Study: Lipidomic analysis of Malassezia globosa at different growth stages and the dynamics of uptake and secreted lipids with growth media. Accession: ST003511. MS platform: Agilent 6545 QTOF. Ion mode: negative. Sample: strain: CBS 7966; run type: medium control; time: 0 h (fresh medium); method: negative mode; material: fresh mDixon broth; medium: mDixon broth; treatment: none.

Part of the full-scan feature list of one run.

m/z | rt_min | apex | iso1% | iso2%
112.007 | 25.22 | 1.1e3 | - | -
102.957 | 25.22 | 1.3e3 | - | -
131.052 | 25.22 | 1.2e3 | - | -
187.004 | 25.24 | 1.7e3 | - | -
186.007 | 25.30 | 1.5e3 | - | -
117.000 | 25.34 | 1.9e3 | - | -
263.059 | 25.34 | 1.1e3 | - | -
157.015 | 25.36 | 1.3e3 | - | -
415.319 | 25.37 | 1.2e3 | - | -
107.012 | 25.39 | 1.2e3 | - | -
284.269 | 25.39 | 1.2e3 | - | -
172.065 | 25.40 | 1.7e3 | - | -
203.017 | 25.42 | 1.3e3 | - | -
241.057 | 25.42 | 1.3e3 | - | -
113.002 | 25.43 | 1.5e3 | - | -
128.001 | 25.45 | 1.5e3 | - | -
173.061 | 25.47 | 1.2e3 | - | -
203.001 | 25.48 | 1.9e3 | - | -
175.004 | 25.48 | 1.1e3 | - | -
314.080 | 25.50 | 1.6e3 | - | -
415.309 | 25.50 | 1.4e3 | - | -
318.104 | 25.53 | 1.2e3 | - | -
206.056 | 25.56 | 1.5e3 | - | -
128.999 | 25.59 | 2.0e3 | - | -
129.004 | 25.59 | 1.4e3 | - | -
113.003 | 25.61 | 1.5e3 | - | -
157.015 | 25.62 | 1.2e3 | - | -
175.005 | 25.64 | 1.5e3 | - | -
200.059 | 25.66 | 1.3e3 | - | -
251.055 | 25.66 | 1.2e3 | - | -
1036.995 | 25.67 | 1.1e3 | - | -
415.313 | 25.68 | 1.6e3 | - | -
357.987 | 25.70 | 1.4e3 | - | -
217.053 | 25.70 | 1.3e3 | - | -
147.009 | 25.73 | 1.3e3 | - | -
146.012 | 25.73 | 1.1e3 | - | -
272.984 | 25.76 | 1.4e3 | - | -
154.974 | 25.76 | 1.0e3 | - | -
415.316 | 25.77 | 1.7e3 | - | -
103.057 | 25.80 | 3.1e3 | - | -
186.006 | 25.81 | 1.2e3 | - | -
955.971 | 25.81 | 1.8e3 | - | -
129.003 | 25.82 | 1.3e3 | - | -
139.007 | 25.84 | 1.6e3 | - | -
305.050 | 25.85 | 1.2e3 | - | -
116.929 | 25.85 | 1.2e3 | - | -
161.063 | 25.86 | 1.4e3 | - | -
1175.778 | 25.90 | 1.3e3 | - | -
276.058 | 25.91 | 1.2e3 | - | -
186.006 | 25.92 | 1.4e3 | - | -
241.058 | 25.94 | 1.1e3 | - | -
149.010 | 25.95 | 1.4e3 | - | -
305.048 | 25.95 | 1.2e3 | - | -
203.000 | 25.96 | 1.2e3 | - | -
272.984 | 25.97 | 1.3e3 | - | -
264.055 | 25.99 | 1.7e3 | - | -
117.000 | 26.00 | 1.3e3 | - | -
102.957 | 26.00 | 1.6e3 | - | -
206.056 | 26.01 | 1.5e3 | - | -
444.353 | 26.01 | 1.3e3 | - | -
166.041 | 26.03 | 1.2e3 | - | -
177.002 | 26.06 | 1.5e3 | - | -
415.315 | 26.07 | 2.0e3 | - | -
276.058 | 26.09 | 1.4e3 | - | -
218.993 | 26.09 | 1.2e3 | - | -
217.054 | 26.12 | 1.4e3 | - | -
146.013 | 26.12 | 1.1e3 | - | -
132.868 | 26.13 | 1.7e3 | - | -
384.935 | 26.15 | 1.8e3 | - | -
113.002 | 26.15 | 1.5e3 | - | -
1036.994 | 26.15 | 1.1e3 | - | -
289.058 | 26.16 | 1.1e3 | - | -
104.021 | 26.18 | 2.5e3 | - | -
415.314 | 26.18 | 1.6e3 | - | -
255.234 | 26.19 | 1.2e3 | - | -
314.079 | 26.20 | 1.5e3 | - | -
241.057 | 26.21 | 1.2e3 | - | -
116.929 | 26.24 | 1.3e3 | - | -
134.865 | 26.25 | 1.9e3 | - | -
134.894 | 26.25 | 1.3e3 | - | -
224.029 | 26.25 | 1.1e3 | - | -
416.324 | 26.25 | 1.1e3 | - | -
452.923 | 26.27 | 1.3e3 | - | -
161.063 | 26.31 | 1.1e3 | - | -
129.975 | 26.33 | 1.1e3 | - | -
276.057 | 26.35 | 1.4e3 | - | -
144.052 | 26.38 | 1.9e3 | - | -
233.009 | 26.38 | 1.3e3 | - | -
157.015 | 26.39 | 1.2e3 | - | -
217.054 | 26.41 | 1.1e3 | - | -
415.309 | 26.44 | 1.9e3 | - | -
242.176 | 26.46 | 1.2e3 | - | -
147.008 | 26.48 | 1.3e3 | - | -
129.004 | 26.51 | 1.3e3 | - | -
567.382 | 26.52 | 1.0e3 | - | -
187.003 | 26.55 | 1.3e3 | - | -
168.836 | 26.55 | 1.1e3 | - | -
304.051 | 26.58 | 1.5e3 | - | -
128.002 | 26.60 | 1.5e3 | - | -
248.961 | 26.61 | 3.3e3 | - | -
149.009 | 26.61 | 1.4e3 | - | -
102.005 | 26.62 | 1.3e3 | - | -
509.317 | 26.63 | 1.9e3 | - | -
429.268 | 26.63 | 1.7e3 | - | -
104.001 | 26.64 | 1.9e3 | - | -
128.999 | 26.65 | 1.6e3 | - | -
113.003 | 26.66 | 1.2e3 | - | -
415.314 | 26.67 | 2.0e3 | - | -
762.602 | 26.68 | 1.3e3 | - | -
454.292 | 26.68 | 1.5e3 | - | -
186.007 | 26.68 | 1.1e3 | - | -
129.976 | 26.70 | 1.1e3 | - | -
104.021 | 26.71 | 1.8e3 | - | -
489.324 | 26.71 | 1.1e3 | - | -
520.910 | 26.72 | 1.1e3 | - | -
486.368 | 26.73 | 1.1e3 | - | -
316.948 | 26.73 | 1.8e3 | - | -
144.052 | 26.73 | 1.6e3 | - | -
446.316 | 26.73 | 1.3e3 | - | -
180.973 | 26.76 | 1.6e3 | - | -
457.300 | 26.77 | 1.7e3 | - | -
445.318 | 26.77 | 3.3e3 | - | -
415.309 | 26.79 | 2.8e3 | - | -
730.621 | 26.80 | 1.8e3 | - | -
460.333 | 26.80 | 1.7e3 | - | -
399.312 | 26.80 | 1.3e3 | - | -
458.317 | 26.81 | 2.7e3 | - | -
500.365 | 26.81 | 1.1e3 | - | -
415.316 | 26.82 | 2.7e3 | - | -
471.382 | 26.82 | 1.9e3 | - | -
444.321 | 26.82 | 1.4e3 | - | -
657.394 | 26.82 | 1.1e3 | 63 | -
501.362 | 26.83 | 2.4e3 | - | -
461.329 | 26.83 | 1.9e3 | - | -
413.309 | 26.83 | 1.3e3 | - | -
747.617 | 26.84 | 1.2e3 | - | -
487.364 | 26.85 | 1.9e3 | 46 | -
113.004 | 26.85 | 1.3e3 | - | -
311.170 | 26.86 | 2.9e3 | - | -
472.316 | 26.86 | 2.1e3 | - | -
339.201 | 26.88 | 3.0e3 | - | -
337.207 | 26.88 | 1.7e3 | - | -
447.314 | 26.89 | 2.7e3 | - | -
265.149 | 26.89 | 1.3e3 | - | -
415.309 | 26.90 | 2.7e3 | - | -
755.625 | 26.91 | 3.2e3 | - | -
446.320 | 26.91 | 2.0e3 | - | -
134.895 | 26.91 | 1.9e3 | - | -
116.920 | 26.91 | 1.3e3 | - | -
113.001 | 26.91 | 1.2e3 | - | -
163.003 | 26.91 | 1.1e3 | - | -
500.310 | 26.91 | 1.1e3 | - | -
119.051 | 26.92 | 1.1e3 | - | -
474.315 | 26.93 | 1.9e3 | - | -
136.892 | 26.93 | 1.2e3 | - | -
175.874 | 26.94 | 1.2e3 | - | -
100.934 | 26.94 | 1.1e3 | - | -
488.354 | 26.94 | 1.1e3 | - | -
756.628 | 26.95 | 1.9e3 | - | -
143.901 | 26.96 | 2.4e3 | - | -
501.308 | 26.96 | 1.2e3 | - | -
133.923 | 26.96 | 1.0e3 | - | -
414.311 | 26.96 | 1.5e3 | - | -
381.233 | 26.96 | 1.2e3 | - | -
825.631 | 26.97 | 1.9e3 | - | -
157.015 | 26.97 | 1.1e3 | - | -
186.956 | 26.97 | 1.2e3 | - | -
415.317 | 26.98 | 2.0e3 | - | -
559.312 | 26.99 | 1.1e3 | - | -
139.007 | 26.99 | 1.5e3 | - | -
824.633 | 26.99 | 1.4e3 | - | -
826.632 | 26.99 | 1.2e3 | 67 | -
769.622 | 27.00 | 1.5e3 | 70 | -
129.975 | 27.00 | 1.1e3 | - | -
416.325 | 27.01 | 1.8e3 | - | -
118.996 | 27.01 | 1.4e3 | - | -
116.928 | 27.01 | 2.7e3 | - | -
418.326 | 27.01 | 1.8e3 | - | -
113.001 | 27.01 | 1.4e3 | - | -
102.005 | 27.02 | 1.2e3 | - | -
162.007 | 27.03 | 1.5e3 | - | -
156.014 | 27.03 | 1.1e3 | - | -
530.321 | 27.04 | 2.5e3 | - | -
557.370 | 27.05 | 1.6e3 | - | -
157.012 | 27.06 | 1.1e3 | - | -
463.319 | 27.06 | 1.6e3 | - | -
429.304 | 27.07 | 2.5e3 | - | -
529.323 | 27.07 | 1.1e3 | - | -
428.307 | 27.08 | 1.5e3 | - | -
515.357 | 27.08 | 1.2e3 | - | -
556.372 | 27.08 | 1.1e3 | - | -
531.318 | 27.09 | 3.1e3 | - | -
134.894 | 27.09 | 1.7e3 | - | -
463.314 | 27.09 | 1.3e3 | - | -
513.328 | 27.10 | 1.6e3 | - | -
559.329 | 27.11 | 1.5e3 | 56 | 53
129.003 | 27.11 | 1.1e3 | - | -
517.321 | 27.12 | 1.8e3 | - | -
218.928 | 27.12 | 1.9e3 | - | -
335.013 | 27.12 | 1.4e3 | - | -
